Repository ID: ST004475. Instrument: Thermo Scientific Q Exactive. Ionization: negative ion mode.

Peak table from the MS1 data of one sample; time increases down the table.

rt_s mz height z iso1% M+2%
873 105.955 3.4e4 - - -
874 155.064 3.5e4 - - -
876 154.941 3.6e4 - - -
876 115.004 3.2e4 - - -
879 105.955 3.2e4 - - -
879 154.940 3.7e4 - - -
880 140.964 1.5e5 - - -
882 246.981 5.0e4 - - -
889 204.971 5.7e4 - - -
891 176.984 3.2e4 - - -
892 105.955 3.1e4 - - -
893 181.009 6.7e4 - - -
899 198.954 5.5e4 - - -
901 143.991 6.7e4 - - -
903 83.049 3.6e4 - - -
906 141.071 1.4e5 - - -
908 140.964 1.4e5 - - -
909 83.001 3.2e4 - - -
910 105.955 3.2e4 - - -
914 280.957 3.2e4 - - -
915 141.070 1.4e5 - - -
917 155.063 3.6e4 - - -
917 141.071 1.5e5 - - -
917 83.049 4.1e4 - - -
919 140.963 1.6e5 - - -
922 96.939 5.3e4 - - -
922 226.801 3.1e4 - - -
923 132.868 1.4e5 - - -
924 134.865 8.6e4 - - -
924 134.866 5.8e4 - - -
924 136.863 4.0e4 - - -
925 224.803 6.5e4 - - -
925 175.061 7.6e4 - - -
925 205.072 5.6e4 - - -
925 115.004 5.3e4 - - -
925 105.955 4.5e4 - - -
925 196.994 3.6e4 - - -
926 141.071 1.7e5 - - -
926 189.040 3.6e4 - - -
927 77.015 5.1e4 - - -
927 202.026 4.9e4 - - -
928 141.071 1.2e5 - - -
928 140.963 2.6e5 - - -
928 130.051 2.5e5 - - -
928 127.001 1.7e5 - - -
928 112.041 1.6e5 - - -
928 158.082 1.6e5 - - -
928 118.051 1.5e5 - - -
928 144.067 1.5e5 - - -
928 92.034 1.4e5 - - -
928 157.051 1.3e5 - - -
928 172.098 1.1e5 - - -
928 127.997 8.6e4 - - -
928 116.973 8.5e4 - - -
928 72.993 7.3e4 - - -
928 127.015 7.1e4 - - -
928 83.001 6.3e4 - - -
928 203.023 5.8e4 - - -
928 141.030 5.7e4 - - -
928 112.999 4.9e4 - - -
928 102.020 4.5e4 - - -
928 94.972 3.9e4 - - -
928 83.049 3.8e4 - - -
929 133.051 8.6e4 - - -
930 174.992 1.9e5 - - -
930 154.947 1.2e5 - - -
930 132.982 4.2e4 - - -
931 82.041 1.9e5 - - -
931 129.077 1.5e5 - - -
931 115.004 7.4e4 - - -
931 112.051 6.8e4 - - -
931 87.020 6.0e4 - - -
931 196.073 4.9e4 - - -
931 131.083 4.5e4 - - -
931 143.092 3.9e4 - - -
931 137.083 3.8e4 - - -
932 74.024 3.0e5 - - -
932 99.047 1.5e5 - - -
932 128.045 5.6e4 - - -
932 122.061 5.2e4 - - -
932 139.051 5.1e4 - - -
932 157.108 5.0e4 - - -
932 115.051 3.6e4 - - -
932 128.035 2.7e5 - - -
932 186.104 2.6e5 - - -
932 293.176 2.2e5 - - -
932 158.082 1.9e5 - - -
932 224.166 1.9e5 - - -
932 144.067 1.6e5 - - -
932 215.838 1.5e5 - - -
932 102.056 1.4e5 - - -
932 165.078 1.3e5 - - -
932 88.040 1.3e5 - - -
932 137.036 1.1e5 - - -
932 187.098 9.6e4 - - -
932 215.051 9.4e4 - - -
932 271.228 9.4e4 - - -
932 110.036 8.6e4 - - -
932 298.932 7.5e4 - - -
932 127.077 7.3e4 - - -
932 199.134 7.1e4 - - -
932 201.113 5.2e4 - - -
932 164.035 4.3e4 - - -
932 158.072 4.1e4 - - -
932 227.129 3.9e4 - - -
932 140.035 3.8e4 - - -
932 143.035 3.6e4 - - -
932 155.083 3.6e4 - - -
932 141.067 3.3e4 - - -
932 134.097 3.2e4 - - -
932 168.067 3.0e4 - - -
933 205.035 5.6e4 - - -
933 505.988 3.6e4 - - -
933 179.082 3.4e4 - - -
933 156.067 3.4e4 - - -
933 99.926 1.6e5 - - -
933 96.976 1.6e5 - - -
933 143.916 1.1e5 - - -
933 117.929 1.1e5 - - -
933 163.025 1.0e5 - - -
933 179.056 7.0e4 - - -
933 217.836 6.8e4 - - -
933 177.040 6.5e4 - - -
933 254.959 5.0e4 - - -
933 238.910 3.1e4 - - -
933 175.025 3.0e4 - - -
934 314.905 1.6e5 - - -
934 198.918 1.0e5 - - -
934 114.934 5.5e4 - - -
934 136.892 5.0e4 - - -
934 173.009 4.7e4 - - -
934 194.937 4.6e4 - - -
934 149.045 3.4e4 - - -
934 196.976 3.3e4 - - -
934 276.895 3.3e4 - - -
935 171.103 3.6e5 1 9 -
935 117.056 3.2e5 - - -
935 216.928 3.2e5 - - -
935 109.041 3.0e5 - - -
935 123.056 2.6e5 - - -
935 116.035 2.6e5 - - -
935 131.071 2.3e5 - - -
935 158.082 2.3e5 - - -
935 293.176 2.2e5 - - -
935 95.025 2.2e5 - - -
935 126.056 2.0e5 - - -
935 94.030 1.9e5 - - -
935 159.066 1.9e5 - - -
935 144.067 1.8e5 - - -
935 130.051 1.8e5 - - -
935 224.165 1.8e5 - - -
935 134.895 1.8e5 - - -
935 172.098 1.8e5 - - -
935 269.212 1.7e5 - - -
935 171.066 1.7e5 - - -
935 158.939 1.7e5 - - -
935 164.072 1.5e5 - - -
935 145.087 1.5e5 - - -
935 118.051 1.4e5 - - -
935 213.150 1.4e5 - - -
935 124.040 1.4e5 - - -
935 113.061 1.4e5 - - -
935 144.045 1.4e5 - - -
935 145.098 1.3e5 - - -
935 297.243 1.3e5 - - -
935 108.046 1.3e5 - - -
935 150.056 1.3e5 - - -
935 159.103 1.2e5 - - -
935 99.045 1.2e5 - - -
935 271.228 1.2e5 - - -
935 118.030 1.2e5 - - -
935 215.051 1.2e5 - - -
935 118.041 1.2e5 - - -
935 125.055 1.1e5 - - -
935 352.213 1.1e5 - - -
935 173.082 1.1e5 - - -
935 105.017 1.1e5 - - -
935 136.040 1.1e5 - - -
935 243.124 1.1e5 - - -
935 92.034 1.1e5 - - -
935 151.051 1.0e5 - - -
935 120.988 1.0e5 - - -
935 100.004 8.8e4 - - -
935 165.067 8.7e4 - - -
935 167.071 8.4e4 - - -
935 137.072 7.9e4 - - -
935 173.118 7.7e4 - - -
935 77.015 7.7e4 - - -
935 138.067 7.4e4 - - -
935 122.025 7.3e4 - - -
935 346.260 7.2e4 - - -
935 125.036 7.0e4 - - -
935 255.196 6.9e4 - - -
935 137.061 6.8e4 - - -
935 107.036 6.3e4 - - -
935 140.977 6.3e4 - - -
935 110.025 6.3e4 - - -
935 150.067 6.3e4 - - -
935 201.150 6.2e4 - - -
935 128.072 6.1e4 - - -
935 239.129 6.0e4 - - -
935 92.025 5.9e4 - - -
935 391.021 5.8e4 - - -
935 147.068 5.7e4 - - -
935 105.019 5.6e4 - - -
935 241.108 5.6e4 - - -
935 142.051 5.6e4 - - -
935 187.134 5.5e4 - - -
935 152.072 5.5e4 - - -
935 76.012 5.4e4 - - -
935 225.113 5.2e4 - - -
935 153.067 4.9e4 - - -
935 121.072 4.9e4 - - -
935 213.113 4.7e4 - - -
935 227.165 4.6e4 - - -
935 138.056 4.5e4 - - -
935 139.020 4.5e4 - - -
935 257.139 4.4e4 - - -
935 152.047 4.4e4 - - -
935 109.030 4.4e4 - - -
935 167.082 4.4e4 - - -
935 95.050 4.4e4 - - -
935 140.072 4.3e4 - - -
935 121.073 4.2e4 - - -
935 123.035 4.1e4 - - -
935 165.041 3.8e4 - - -
935 152.092 3.8e4 - - -
935 153.092 3.7e4 - - -
935 127.070 3.4e4 - - -
935 125.072 3.4e4 - - -
935 197.118 3.4e4 - - -
935 221.067 3.4e4 - - -
935 168.103 3.3e4 - - -
935 125.024 3.1e4 - - -
935 104.035 3.1e4 - - -
935 147.066 3.1e4 - - -
935 140.963 1.5e5 - - -
935 184.098 1.1e5 - - -
935 158.925 4.7e4 - - -
935 161.914 3.5e4 - - -
936 254.913 3.3e5 - - -
936 292.923 1.4e5 - - -
936 197.895 9.7e4 - - -
936 336.887 9.4e4 - - -
936 274.872 9.3e4 - - -
936 412.882 7.9e4 - - -
936 236.903 7.5e4 - - -
936 116.983 7.1e4 - - -
936 314.880 6.1e4 - - -
936 434.864 5.0e4 - - -
936 168.043 4.4e4 - - -
936 178.884 4.2e4 - - -
936 334.880 4.2e4 - - -
936 80.963 4.9e4 - - -
936 303.233 3.5e4 - - -
937 97.000 1.9e5 - - -
937 98.974 1.6e5 - - -
937 172.098 7.1e4 - - -
937 242.080 6.3e4 - - -
937 166.062 4.0e4 - - -
938 141.070 1.2e5 - - -
938 78.981 5.9e4 - - -
938 356.862 3.4e4 - - -
938 159.965 1.9e5 - - -
938 118.051 1.4e5 - - -
938 219.087 6.6e4 - - -
938 303.145 3.9e4 - - -
938 89.051 3.0e4 - - -
939 96.939 1.8e5 - - -
939 305.161 4.4e4 - - -
939 115.004 3.4e4 - - -
941 155.064 3.8e4 - - -
942 154.940 6.0e4 - - -
942 234.914 8.3e4 - - -
942 280.910 4.4e4 - - -
942 176.944 3.2e4 - - -
943 252.924 1.3e5 - - -
944 175.946 4.7e4 - - -
944 155.063 6.0e4 - - -
945 213.015 5.2e4 - - -
947 98.974 7.3e4 - - -
947 173.957 4.7e4 - - -
948 95.010 3.9e4 - - -
949 78.981 3.3e4 - - -
949 78.937 3.3e4 - - -
950 94.951 4.1e4 - - -
950 120.988 3.2e4 - - -
952 97.000 1.1e5 - - -
952 198.983 3.3e4 - - -
954 96.939 1.1e5 - - -
954 140.964 1.0e5 - - -
957 294.993 2.4e5 - - -
959 97.000 9.5e4 - - -
959 141.070 9.1e4 - - -
959 165.040 3.0e4 - - -
960 154.941 6.1e4 - - -
960 293.997 5.6e4 - - -
960 278.921 4.6e4 - - -
960 155.064 7.5e4 - - -
962 154.940 7.9e4 - - -
964 95.011 4.6e4 - - -
968 200.943 9.2e4 - - -
970 131.091 7.4e4 - - -
970 145.098 6.1e4 - - -
973 130.061 2.4e5 - - -
973 185.072 1.2e5 - - -
973 97.041 1.2e5 - - -
973 346.260 1.0e5 - - -
973 138.067 7.2e4 - - -
973 151.051 6.8e4 - - -
973 132.057 6.3e4 - - -
973 111.057 5.9e4 - - -
973 157.108 5.7e4 - - -
973 137.072 5.2e4 - - -
973 165.067 4.7e4 - - -
973 139.097 4.6e4 - - -
973 125.072 4.1e4 - - -
973 153.067 3.7e4 - - -
973 127.051 3.7e4 - - -
973 152.083 3.7e4 - - -
973 171.087 3.6e4 - - -
973 112.051 3.5e4 - - -
973 147.068 3.5e4 - - -
973 167.083 3.2e4 - - -
973 168.078 3.0e4 - - -
973 150.067 3.0e4 - - -
974 95.010 4.9e4 - - -
975 140.964 8.8e4 - - -
975 96.939 7.9e4 - - -
975 165.041 3.2e4 - - -
978 124.052 2.0e5 - - -
978 269.212 1.4e5 - - -
978 135.045 1.4e5 - - -
978 224.166 1.4e5 - - -
978 164.072 1.2e5 - - -
978 99.047 1.1e5 - - -
978 213.150 9.0e4 - - -
978 165.078 8.6e4 - - -
978 297.243 8.4e4 - - -
978 271.228 8.3e4 - - -
978 159.103 7.9e4 - - -
978 98.974 6.3e4 - - -
978 173.118 6.3e4 - - -
978 144.067 5.3e4 - - -
978 158.082 5.1e4 - - -
978 235.182 4.7e4 - - -
978 172.098 4.0e4 - - -
978 187.134 3.8e4 - - -
978 257.139 3.5e4 - - -
978 147.067 3.1e4 - - -
978 165.041 3.1e4 - - -
979 97.000 7.9e4 - - -
983 111.020 3.2e5 - - -
983 105.017 8.5e4 - - -
983 118.051 7.1e4 - - -
983 92.035 7.0e4 - - -
983 104.021 4.9e4 - - -
983 77.015 4.3e4 - - -
990 141.070 1.0e5 - - -
992 130.061 2.7e5 - - -
992 165.078 1.3e5 - - -
992 346.260 1.0e5 - - -
992 96.939 8.5e4 - - -
992 99.047 8.0e4 - - -
992 164.072 7.7e4 - - -
992 224.166 7.4e4 - - -
992 138.067 6.7e4 - - -
992 131.091 6.4e4 - - -
992 111.057 6.3e4 - - -
992 132.057 5.9e4 - - -
992 235.182 4.6e4 - - -
992 168.078 4.2e4 - - -
992 148.063 3.4e4 - - -
992 187.134 3.2e4 - - -
993 94.951 5.4e4 - - -
994 155.064 6.2e4 - - -
995 141.071 1.0e5 - - -
995 165.040 3.2e4 - - -
996 95.010 4.6e4 - - -
998 124.052 2.4e5 1 16 -
998 123.057 2.2e5 - - -
998 94.030 1.9e5 - - -
998 165.078 1.4e5 - - -
998 116.035 1.2e5 - - -
998 124.040 1.1e5 - - -
998 111.057 1.1e5 - - -
998 97.041 9.9e4 - - -
998 92.034 9.7e4 - - -
998 99.047 9.0e4 - - -
998 132.057 8.7e4 - - -
998 191.113 8.4e4 - - -
998 118.051 8.2e4 - - -
998 157.108 8.2e4 - - -
998 138.067 8.0e4 - - -
998 144.045 7.3e4 - - -
998 165.067 7.2e4 - - -
998 77.015 6.5e4 - - -
998 130.051 6.4e4 - - -
998 137.072 6.4e4 - - -
998 153.067 6.3e4 - - -
